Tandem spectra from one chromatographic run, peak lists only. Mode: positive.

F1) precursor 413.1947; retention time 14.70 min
#m/e,int
98.098,439
103.051,1065
130.066,10000
256.095,478
267.123,620
268.142,542
284.138,446
285.139,516
296.143,5786
297.145,1065
298.021,465
300.100,458
333.113,491
411.190,1704

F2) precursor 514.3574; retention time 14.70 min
#m/e,int
107.090,3792
130.064,4011
169.070,3955
274.085,10000
275.089,7090
279.088,3792
283.172,5439
338.151,4890
341.200,3792
356.108,5000
396.133,3792
494.314,3792
512.231,5933
512.671,3682

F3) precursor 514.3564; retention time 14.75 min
#m/e,int
169.073,2408
274.090,10000
283.175,2905
285.122,2278
294.117,3430
323.071,1937
338.164,2356
361.110,2120
385.136,2120
398.332,1754
421.107,1675
511.301,1649
512.174,3247
512.335,2434

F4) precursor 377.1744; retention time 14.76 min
#m/e,int
116.049,7567
133.083,7652
269.108,4957
270.116,6089
271.073,8348
319.178,7738
339.220,4872
340.287,5915
342.141,6436
346.139,7830
360.262,6784
361.210,10000
375.104,6348
375.189,6262

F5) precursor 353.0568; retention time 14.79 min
#m/e,int
114.031,404
116.047,1188
134.006,1587
144.046,1631
145.051,616
164.009,473
254.007,616
294.107,398
298.132,547
322.160,492
323.115,790
333.124,398
351.224,815
353.061,10000

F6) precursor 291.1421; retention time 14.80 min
#m/e,int
91.052,1525
105.066,1710
109.063,1487
121.006,1487
133.069,1821
149.083,1450
154.054,1376
256.106,2676
259.955,2230
268.092,1450
274.083,10000
275.125,2715
284.124,1412
289.094,1636

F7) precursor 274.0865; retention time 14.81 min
#m/e,int
104.043,219
107.067,167
115.053,197
116.057,131
118.040,128
128.060,229
130.069,180
135.095,137
139.082,219
243.100,128
246.092,153
257.105,131
258.138,216
274.086,10000

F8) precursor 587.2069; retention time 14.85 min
#m/e,int
169.075,402
274.085,1787
275.092,524
314.128,10000
315.128,3645
371.208,632
431.140,455
585.334,812

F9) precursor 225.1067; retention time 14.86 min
#m/e,int
101.039,801
102.042,7759
103.043,1315
105.057,1013
113.033,662
115.051,4712
128.049,4170
129.056,10000
130.060,1726
133.053,4568
154.066,1426
155.059,1481
181.080,713
225.106,1824

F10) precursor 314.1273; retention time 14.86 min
#m/e,int
103.045,2576
104.037,1627
109.095,2983
112.032,1797
124.081,1661
130.062,6035
132.046,1763
137.100,1864
146.062,1864
170.061,1797
275.088,2847
280.126,3899
281.163,1932
312.164,10000

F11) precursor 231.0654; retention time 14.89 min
#m/e,int
88.017,503
89.034,1119
116.048,10000
117.050,843
144.044,9336
145.048,862

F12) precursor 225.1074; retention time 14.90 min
#m/e,int
102.044,7896
103.046,1338
105.057,1316
115.059,1914
117.063,616
128.051,4739
129.054,10000
130.059,1844
132.056,673
133.055,3694
154.067,1433
155.070,2058
156.076,1080
181.074,782

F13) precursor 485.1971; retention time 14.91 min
#m/e,int
267.123,447
274.086,510
295.110,820
313.117,627
339.128,392
381.142,534
382.349,659
399.152,1063
411.140,404
441.118,379
467.166,572
469.203,472
483.296,734
485.199,10000

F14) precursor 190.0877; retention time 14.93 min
#m/e,int
89.030,3914
92.047,1793
102.050,2283
103.053,2935
105.066,2935
106.067,6357
115.057,10000
116.063,2283
117.055,5654
118.081,2283
130.060,3804
134.075,1740
143.108,2174
144.094,2664

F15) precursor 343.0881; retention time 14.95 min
#m/e,int
280.097,330
281.109,404
282.121,339
292.097,536
297.074,627
298.068,710
299.091,410
309.100,565
311.100,455
312.124,471
324.067,830
326.085,307
341.256,375
343.087,10000

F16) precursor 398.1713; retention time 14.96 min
#m/e,int
98.094,2144
396.323,10000
398.175,2329

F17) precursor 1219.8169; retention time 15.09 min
#m/e,int
335.237,1238
353.246,6392
354.250,1715
371.257,3447
372.261,906
389.267,5430
390.270,1521
413.196,520
813.549,10000
814.550,5288
815.549,1642
816.557,409

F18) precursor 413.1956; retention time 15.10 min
#m/e,int
103.052,478
130.064,10000
131.065,1031
284.140,441
296.137,1203

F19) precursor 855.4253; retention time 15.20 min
#m/e,int
271.142,911
305.124,1680
309.230,992
325.189,911
361.193,972
423.202,1093
435.313,972
449.166,6113
450.161,10000
451.156,1700
452.152,1721
453.168,1356
581.666,1174
660.285,992

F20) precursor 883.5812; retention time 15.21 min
#m/e,int
139.899,3489
353.248,10000
354.254,5034
367.119,4229
390.259,5503
407.277,4966
427.256,4766
429.263,6177
440.255,3489
462.097,4497
479.151,4094
502.822,4026
686.130,3826
834.509,4900

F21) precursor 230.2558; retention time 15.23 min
#m/e,int
94.065,2479
95.078,3884
109.061,4133
115.050,4297
116.049,10000
123.082,3884
129.094,496
139.055,2810
142.053,2231
156.069,1736
204.109,3555
213.243,3223
218.756,413

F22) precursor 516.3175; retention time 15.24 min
#m/e,int
274.083,605
289.100,546
296.100,590
319.111,561
374.113,524
394.287,487
398.138,546
488.288,797
490.308,494
498.185,531
499.169,546
501.170,583
514.178,1534
516.323,10000

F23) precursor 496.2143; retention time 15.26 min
#m/e,int
130.042,1008
257.106,1451
280.139,10000
281.143,1049
289.104,1049
294.115,820
300.136,833
308.134,3669
316.061,820
361.156,1008
409.309,1156
454.158,981
464.149,1075
494.234,1693

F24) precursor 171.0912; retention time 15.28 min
#m/e,int
70.881,2153
91.048,2568
95.073,2361
102.048,6738
103.049,8262
104.049,7988
105.049,2917
105.871,1250
114.092,2153
116.045,2222
118.061,2986
119.072,3682
128.906,2014
171.092,10000

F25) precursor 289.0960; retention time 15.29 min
#m/e,int
88.069,933
106.085,1478
109.097,778
115.070,1447
116.048,7342
120.051,746
130.067,1415
144.045,1104
145.052,871
209.943,762
263.121,778
271.090,10000
272.092,1773
287.113,933

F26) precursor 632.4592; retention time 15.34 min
#m/e,int
280.114,1565
284.118,1851
295.089,1775
301.156,1355
307.207,3530
308.211,2080
331.161,1660
365.263,4084
423.297,2195
555.192,1432
615.423,10000
616.415,5210
629.237,1412
630.310,2423

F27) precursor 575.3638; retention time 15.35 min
#m/e,int
147.093,946
274.085,1301
292.093,808
297.232,542
337.122,598
341.123,517
349.105,558
361.162,986
386.128,695
442.345,922
443.335,4089
444.327,1083
573.187,1027
575.362,10000

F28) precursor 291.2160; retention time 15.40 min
#m/e,int
92.040,1693
93.059,1771
95.041,1732
105.036,1732
107.069,3032
115.068,1929
128.054,1890
130.076,2166
254.182,1890
266.092,1771
274.086,10000
275.073,3542
284.113,2401
289.288,7637

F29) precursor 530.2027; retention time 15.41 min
#m/e,int
113.110,672
265.089,691
274.102,892
314.127,10000
315.122,2966
316.136,864
342.120,4529
343.121,1804
344.101,662
475.290,672
487.183,729
504.530,672
528.222,854
528.384,1180

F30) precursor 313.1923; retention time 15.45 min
#m/e,int
92.052,6816
95.080,6515
103.048,6058
109.062,6209
118.076,7422
123.116,8180
130.066,10000
134.051,6209
155.069,7272
271.173,6058
275.201,9699
277.171,6209
287.122,7422
298.040,6665

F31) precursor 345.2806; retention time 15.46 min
#m/e,int
144.041,2466
270.101,2060
271.084,1897
277.130,2033
282.107,7724
283.097,3659
297.068,1789
298.105,2466
316.110,7398
317.104,2141
327.099,2629
327.263,10000
328.156,2304
328.262,1707

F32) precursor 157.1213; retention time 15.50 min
#m/e,int
102.042,8569
103.059,10000
130.090,4695
131.069,7144

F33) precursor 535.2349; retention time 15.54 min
#m/e,int
257.102,3623
259.103,3210
299.085,4175
301.092,3303
310.067,3257
319.094,6973
345.138,9727
393.109,10000
402.132,4587
466.127,2798
500.164,3440
520.165,3120
532.237,3394
533.137,2981

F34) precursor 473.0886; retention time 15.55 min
#m/e,int
132.045,1075
267.023,2029
285.030,1926
293.095,950
309.088,1787
326.071,2954
342.053,10000
343.054,1960
370.063,5054
371.073,1170
372.069,1093
398.071,1032
416.072,2859
473.093,2349

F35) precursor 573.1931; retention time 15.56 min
#m/e,int
144.050,385
147.087,365
274.086,397
282.109,381
298.132,571
299.125,349
340.097,302
443.327,2058
471.071,1234
472.070,718
493.100,405
570.168,369
571.407,313
573.194,10000

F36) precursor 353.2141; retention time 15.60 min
#m/e,int
107.053,1527
114.090,10000
116.042,2119
121.039,1132
122.058,1330
130.060,2193
145.085,1231
148.068,1306
254.128,1108
281.160,1108
283.103,1552
323.116,3890
336.232,1330
337.088,2291

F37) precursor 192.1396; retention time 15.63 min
#m/e,int
91.050,3743
119.047,10000
120.051,1251

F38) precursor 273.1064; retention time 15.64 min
#m/e,int
84.075,679
103.055,432
117.053,1530
118.061,919
128.051,10000
129.062,808
130.048,500
156.048,5015
157.052,963
254.248,1018
271.090,728
273.105,6953

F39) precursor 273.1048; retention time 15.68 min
#m/e,int
84.075,533
117.055,744
118.064,2228
128.052,10000
129.056,966
156.049,3281
273.104,4827

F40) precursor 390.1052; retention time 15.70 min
#m/e,int
256.084,2590
257.079,549
283.081,445
284.080,2993
285.082,1112
312.075,4722
313.083,1016
340.071,10000
341.076,2612
346.118,611
358.083,6719
359.083,1099
360.086,415
371.250,415

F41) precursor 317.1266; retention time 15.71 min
#m/e,int
93.007,292
102.047,463
108.074,326
130.055,452
256.121,378
258.096,520
273.107,692
274.112,486
275.109,640
286.112,435
297.088,309
298.261,681
315.095,452
317.130,10000

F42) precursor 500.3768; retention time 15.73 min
#m/e,int
105.063,3701
117.088,10000
123.068,2598
274.089,3503
291.208,4519
298.105,3474
322.078,2345
387.157,3586
464.275,6523
465.273,2260
467.311,2457
481.160,2712
483.352,8560
498.181,3135

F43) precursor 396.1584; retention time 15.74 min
#m/e,int
98.091,782
105.072,543
130.070,345
154.063,461
246.082,387
274.083,1427
292.098,2251
293.092,336
293.211,350
301.097,336
336.091,414
336.241,580
394.311,1593
396.156,10000

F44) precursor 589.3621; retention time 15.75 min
#m/e,int
123.071,685
130.067,665
154.067,554
273.112,526
274.079,1025
287.100,623
314.138,568
315.124,762
316.113,1814
317.126,4265
318.129,2355
318.262,582
319.151,637
589.359,10000

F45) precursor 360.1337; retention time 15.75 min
#m/e,int
109.098,1305
120.074,1378
140.045,2520
282.063,2041
292.172,1802
303.112,1213
314.120,10000
315.116,1820
332.104,1471
340.112,2133
341.093,1453
342.179,2096
344.232,1268
358.224,5898

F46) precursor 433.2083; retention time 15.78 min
#m/e,int
246.082,457
274.085,7061
275.090,1847
290.076,652
433.209,10000

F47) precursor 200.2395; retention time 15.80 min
#m/e,int
96.064,424
96.979,1356
115.054,6270
116.059,10000
132.966,763
135.882,678
143.076,2966
156.975,3135
172.105,4153

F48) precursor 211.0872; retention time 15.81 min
#m/e,int
115.053,10000
116.053,1281
139.052,463
140.051,2028
141.051,551
169.070,469

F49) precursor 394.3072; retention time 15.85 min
#m/e,int
95.081,69
98.092,1639
99.095,116
107.082,69
273.099,87
275.153,66
348.111,192
349.108,127
350.140,98
392.288,171
394.309,10000

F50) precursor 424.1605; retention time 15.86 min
#m/e,int
95.081,607
105.063,703
119.085,665
134.045,583
335.238,755
353.243,10000
354.245,2175
356.096,760
371.255,9688
372.265,2710
389.266,2238
398.300,2690
422.320,827
424.160,9771

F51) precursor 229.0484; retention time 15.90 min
#m/e,int
89.033,1414
90.038,403
111.982,454
116.049,10000
117.051,1320
144.047,5254
145.049,814

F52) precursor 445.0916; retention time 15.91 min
#m/e,int
281.095,2277
287.065,1608
297.047,3025
298.059,1542
313.065,1470
314.072,1881
315.066,1385
370.066,5088
371.062,936
388.073,10000
389.076,2480
398.306,1199
417.096,970
426.294,1553

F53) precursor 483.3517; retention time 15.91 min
#m/e,int
282.114,7275
283.115,8185
308.124,8588
350.108,8185
368.101,10000
369.209,5961
383.151,6060
399.145,6567
429.289,7579
447.300,6768
451.172,6871
468.128,6163
468.315,6163
481.262,8790

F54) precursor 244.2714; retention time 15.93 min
#m/e,int
93.062,7692
103.048,7499
116.064,7117
117.060,10000
150.084,8268
213.101,9618

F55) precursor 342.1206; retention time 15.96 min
#m/e,int
240.228,1449
255.097,2460
256.097,971
280.094,1196
281.093,6548
282.102,10000
283.104,2172
287.074,645
300.114,3862
301.107,587
310.094,688
328.111,3699
329.114,1333
342.120,8413

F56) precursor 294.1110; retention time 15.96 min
#m/e,int
95.081,1636
103.049,5947
109.111,1896
121.055,3494
130.057,6655
137.126,1785
146.066,2007
160.884,2379
164.105,1821
174.047,4053
248.153,1859
276.162,10000
277.200,3606
294.112,8550

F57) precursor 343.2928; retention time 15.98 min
#m/e,int
95.082,908
240.234,1667
254.084,573
255.095,2354
280.085,773
281.092,5190
282.102,10000
283.107,1580
287.082,632
300.109,3267
301.117,773
310.098,463
328.105,3459
329.106,1407

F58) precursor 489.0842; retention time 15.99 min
#m/e,int
92.044,840
120.046,2883
121.041,1194
148.036,1720
267.026,4995
268.020,950
285.030,5273
296.039,998
302.110,848
312.093,731
342.055,10000
343.059,1838
345.047,817
432.054,1564

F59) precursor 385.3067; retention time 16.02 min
#m/e,int
95.082,1652
105.036,1741
118.073,1564
126.051,1357
275.081,1475
284.112,2035
298.144,1504
349.267,2595
351.201,1445
355.144,2065
368.193,2920
383.147,2183
383.225,2537
385.309,10000

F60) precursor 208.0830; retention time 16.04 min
#m/e,int
94.065,1675
97.007,10000
103.049,1814
105.062,1907
107.004,1814
108.084,2418
109.073,1721
115.080,3396
119.057,2047
120.044,1907
123.042,2744
124.034,2976
125.004,4790
178.016,2512

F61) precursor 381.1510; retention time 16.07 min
#m/e,int
91.049,1184
105.028,5239
117.047,1436
130.057,1864
146.056,1158
252.064,1209
321.133,1184
327.248,1738
329.230,1663
333.161,1990
335.161,1310
347.167,1158
379.212,2091
381.152,10000

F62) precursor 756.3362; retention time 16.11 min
#m/e,int
130.058,1362
305.125,2054
314.125,10000
315.132,2717
342.117,3098
367.289,1044
385.313,1847
403.321,3362
415.214,1681
419.309,906
456.363,1632
625.277,2345
626.278,1196
756.342,4038

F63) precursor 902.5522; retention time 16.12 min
#m/e,int
130.061,3223
305.121,6226
306.124,10000
325.105,2271
338.111,1941
383.318,2600
385.351,1831
401.340,3003
402.351,2820
467.265,1941
471.231,2124
545.389,2600
601.236,2087
603.380,9668

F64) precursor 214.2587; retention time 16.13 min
#m/e,int
102.036,3625
115.035,2500
116.056,10000
117.060,2375
131.033,625
168.055,3062

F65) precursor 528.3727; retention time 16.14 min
#m/e,int
130.067,4762
145.084,6555
279.183,5518
280.090,6141
297.181,7381
347.121,4900
370.095,8280
383.181,6002
385.079,5104
385.189,4900
493.136,9800
511.142,4965
511.324,7727
526.237,10000

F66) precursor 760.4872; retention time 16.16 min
#m/e,int
130.067,3320
144.044,1532
305.126,10000
306.131,2771
353.236,3184
385.308,6582
386.325,2338
403.320,5303
404.322,3831
421.322,1572
439.334,4636
456.367,4067
460.200,1631
536.172,1532

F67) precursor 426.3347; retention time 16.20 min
#m/e,int
98.092,895
105.067,119
380.332,2979
381.330,729
426.333,10000

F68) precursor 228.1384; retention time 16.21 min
#m/e,int
91.049,10000
92.054,4214
94.072,1777
105.070,2893
108.040,1984
110.101,1818
115.051,6733
116.051,4214
119.030,1859
123.076,2025
128.059,3926
130.069,3098
131.068,1901
141.060,2107

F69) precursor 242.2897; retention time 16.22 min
#m/e,int
92.055,3430
100.082,5293
104.046,10000
107.952,3823
108.063,9019
109.034,3921
120.041,5981
121.060,3628
122.078,7061
128.044,3530
133.076,3921
140.075,3921
147.093,3235
212.088,4902

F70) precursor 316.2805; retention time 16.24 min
#m/e,int
129.054,524
256.261,1569
267.088,1064
268.096,2213
269.103,3936
270.115,784
271.117,1080
272.113,487
280.101,457
295.082,580
296.097,606
297.100,5435
298.102,1591
316.283,10000

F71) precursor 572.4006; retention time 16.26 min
#m/e,int
157.131,4868
267.071,3608
274.075,2868
280.159,2781
283.166,3740
298.136,6129
324.146,4736
341.211,5347
380.080,2825
399.248,3563
443.325,10000
538.119,2738
555.387,2781
570.207,3955

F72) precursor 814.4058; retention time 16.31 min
#m/e,int
297.095,2106
315.109,8540
316.125,4934
339.259,2354
355.254,2201
373.271,8081
391.279,1821
464.275,10000
465.285,8711
466.277,3054
482.289,5581
483.285,4819
500.301,9087
501.309,5239

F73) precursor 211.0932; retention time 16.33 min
#m/e,int
115.054,10000
116.054,1537
139.053,804
140.049,4153
141.054,1113
142.062,844
167.062,734
168.069,1122
169.076,2393
193.079,601
211.092,1354

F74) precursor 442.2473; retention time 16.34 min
#m/e,int
105.065,165
121.099,171
131.082,166
145.098,83
154.040,239
280.143,240
281.146,449
282.148,116
309.148,92
310.136,98
355.105,96
399.158,162
405.269,83
442.248,10000

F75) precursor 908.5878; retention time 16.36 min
#m/e,int
280.153,3054
304.121,2610
314.136,4778
339.265,7881
464.272,2808
465.282,10000
466.258,6948
467.269,2808
500.306,3152
501.295,3152
502.175,5913
502.308,8721
503.307,6553
582.316,3054

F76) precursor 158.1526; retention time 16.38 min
#m/e,int
102.077,10000
103.111,4707
117.061,2844
128.044,1274
130.056,5586

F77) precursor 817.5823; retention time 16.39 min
#m/e,int
280.144,784
321.119,721
322.139,710
338.256,679
355.271,3113
356.264,2048
373.270,10000
374.273,5620
391.273,773
410.152,1714
411.211,637
412.157,710
413.183,1233
506.169,669

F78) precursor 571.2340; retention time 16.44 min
#m/e,int
105.071,228
271.104,305
284.140,245
295.112,200
298.132,534
357.271,1147
358.281,203
381.139,328
399.156,482
467.171,203
485.196,325
568.270,186
569.253,579
571.236,10000

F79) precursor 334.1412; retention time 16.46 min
#m/e,int
89.044,763
103.053,1151
105.070,693
106.061,634
109.091,563
191.088,646
271.296,563
274.099,892
275.120,1174
292.098,2700
293.087,704
318.180,739
332.311,5093
334.139,10000

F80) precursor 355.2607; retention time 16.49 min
#m/e,int
105.067,1453
107.084,631
119.084,1104
131.086,491
255.093,665
281.092,961
282.100,573
283.093,358
292.088,340
310.097,5015
311.099,926
319.238,463
337.245,467
355.262,10000

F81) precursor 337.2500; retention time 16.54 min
#m/e,int
98.088,7325
134.058,5916
146.057,5634
268.113,5775
280.066,6481
285.198,5353
291.040,4509
292.132,5916
293.116,5072
293.234,5494
295.080,5916
312.678,5775
320.250,10000
321.134,6338

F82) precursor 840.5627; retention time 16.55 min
#m/e,int
292.091,513
355.257,941
373.270,627
431.273,4597
432.279,10000
433.112,428
433.279,3579
434.146,435
434.324,520
435.158,1290
840.569,1881

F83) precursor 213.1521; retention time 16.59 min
#m/e,int
100.037,731
109.092,696
113.058,626
115.052,10000
116.050,1843
120.055,748
128.062,835
129.060,870
133.083,643
140.046,5254
141.052,696
142.064,748
168.063,800
211.087,852

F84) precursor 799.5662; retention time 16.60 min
#m/e,int
302.089,2690
355.270,5146
356.240,6025
358.213,5732
373.272,5850
374.267,3567
380.172,3042
383.123,3977
392.172,10000
393.168,2866
393.295,3450
394.171,5439
396.124,4211
580.312,2690

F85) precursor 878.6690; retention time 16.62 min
#m/e,int
109.102,2769
355.260,3054
356.267,4714
363.301,4714
381.311,6460
382.317,10000
399.328,4419
417.337,4612
418.334,4624
454.356,3396
470.383,4470
471.385,7051
862.650,6865
863.644,9385

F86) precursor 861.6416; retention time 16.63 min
#m/e,int
109.104,1907
271.199,2052
363.296,5376
364.306,5151
381.314,5493
382.316,10000
383.325,1936
399.324,7642
400.327,6040
401.334,1973
417.328,7412
418.342,6538
419.340,2081
454.357,2396

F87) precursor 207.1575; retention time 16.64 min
#m/e,int
91.046,2727
95.041,2402
97.034,1948
103.049,2922
105.065,10000
109.110,3181
122.073,5649
123.080,3052

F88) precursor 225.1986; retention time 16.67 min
#m/e,int
91.050,1044
93.076,673
100.107,10000
101.112,3091
107.070,508
115.047,1058
116.974,618
121.072,439
128.054,1181
143.117,577

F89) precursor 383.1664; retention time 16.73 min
#m/e,int
167.059,537
266.128,10000
267.135,1071
294.121,2537

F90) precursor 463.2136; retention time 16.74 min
#m/e,int
103.046,1107
110.055,1128
114.061,1150
120.044,10000
296.073,1627
303.101,2473
307.171,1215
317.092,1128
344.121,1367
410.295,1237
413.124,1541
430.109,1432
444.105,1670
444.256,1454

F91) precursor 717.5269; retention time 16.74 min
#m/e,int
273.207,2800
286.283,1660
293.203,2355
313.162,1815
316.277,2374
355.259,10000
356.273,2993
371.259,2028
373.272,4382
398.325,1660
431.144,1949
431.269,1815
715.400,2240
717.522,3049

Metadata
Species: Bacteria (unidentified marine isolate)
Mass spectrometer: micrOTOF-Q II
Insecticidal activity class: C
Material: bacterial culture extract
Medium: A1 liquid medium
Method: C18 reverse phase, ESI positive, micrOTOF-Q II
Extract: ethyl acetate
Dataset: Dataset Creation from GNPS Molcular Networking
